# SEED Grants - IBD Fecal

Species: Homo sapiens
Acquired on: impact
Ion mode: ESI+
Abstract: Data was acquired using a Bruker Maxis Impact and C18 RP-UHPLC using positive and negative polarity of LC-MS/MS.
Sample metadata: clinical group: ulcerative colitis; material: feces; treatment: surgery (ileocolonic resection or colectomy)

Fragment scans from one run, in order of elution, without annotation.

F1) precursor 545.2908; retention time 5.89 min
mz <- c(530.2870, 309.2593, 355.2634, 528.1060, 510.1026, 531.2823, 545.2893, 527.2845, 512.2834, 492.0808, 449.2597, 527.7867, 459.7653, 460.2637, 145.1052, 492.3096, 527.3364, 373.2726)
intensity <- c(100, 80, 64, 49, 46, 28, 24, 24, 23, 22, 21, 21, 20, 20, 19, 19, 19, 18)

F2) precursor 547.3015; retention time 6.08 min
mz <- c(492.3101, 532.3030, 528.1069, 533.3054, 201.1632, 493.3156, 236.0897, 177.1278, 510.0989, 545.3384, 530.2859, 149.1372, 514.2961, 202.1679)
intensity <- c(100, 92, 40, 39, 34, 33, 29, 28, 22, 17, 16, 15, 15, 15)

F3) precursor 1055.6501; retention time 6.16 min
mz <- c(492.3115, 510.3216, 493.3148, 528.3324, 511.3253, 529.3361, 339.2688, 494.3176, 512.3266)
intensity <- c(100, 36, 34, 32, 12, 11, 7, 6, 2)

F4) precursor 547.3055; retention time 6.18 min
mz <- c(532.3035, 492.3124, 493.3137, 533.3056, 339.2704, 530.2578, 520.2793, 215.1820, 236.0939, 321.2589, 504.2817, 520.7948, 522.2870, 229.1608, 201.1666, 121.1033, 521.2889, 135.1164)
intensity <- c(100, 73, 31, 24, 21, 12, 10, 9, 9, 8, 8, 7, 7, 6, 6, 6, 6, 6)

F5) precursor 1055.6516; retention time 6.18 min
mz <- c(492.3112, 510.3216, 528.3313, 493.3143, 511.3242, 529.3353, 339.2701, 494.3176, 530.3381)
intensity <- c(100, 34, 32, 31, 12, 11, 7, 6, 2)

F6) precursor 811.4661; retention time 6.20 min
mz <- c(492.3104, 493.3135, 584.2905, 339.2708, 510.3203, 566.2766, 585.2872, 494.3147, 511.3226, 321.2523, 538.2939, 340.2739, 229.1967, 330.1768, 528.3318)
intensity <- c(100, 42, 23, 14, 11, 11, 11, 7, 7, 6, 6, 6, 5, 5, 4)

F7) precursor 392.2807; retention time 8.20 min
mz <- c(136.0403, 392.2796, 137.0442, 374.2670, 108.0437, 110.0596, 375.2805, 164.0365, 154.0518, 348.2915)
intensity <- c(100, 56, 15, 14, 11, 11, 7, 6, 6, 5)

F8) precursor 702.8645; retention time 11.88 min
mz <- c(226.9517, 158.9645, 90.9795, 294.9407, 362.9221, 317.8772, 227.9627)
intensity <- c(100, 29, 13, 12, 11, 6, 5)
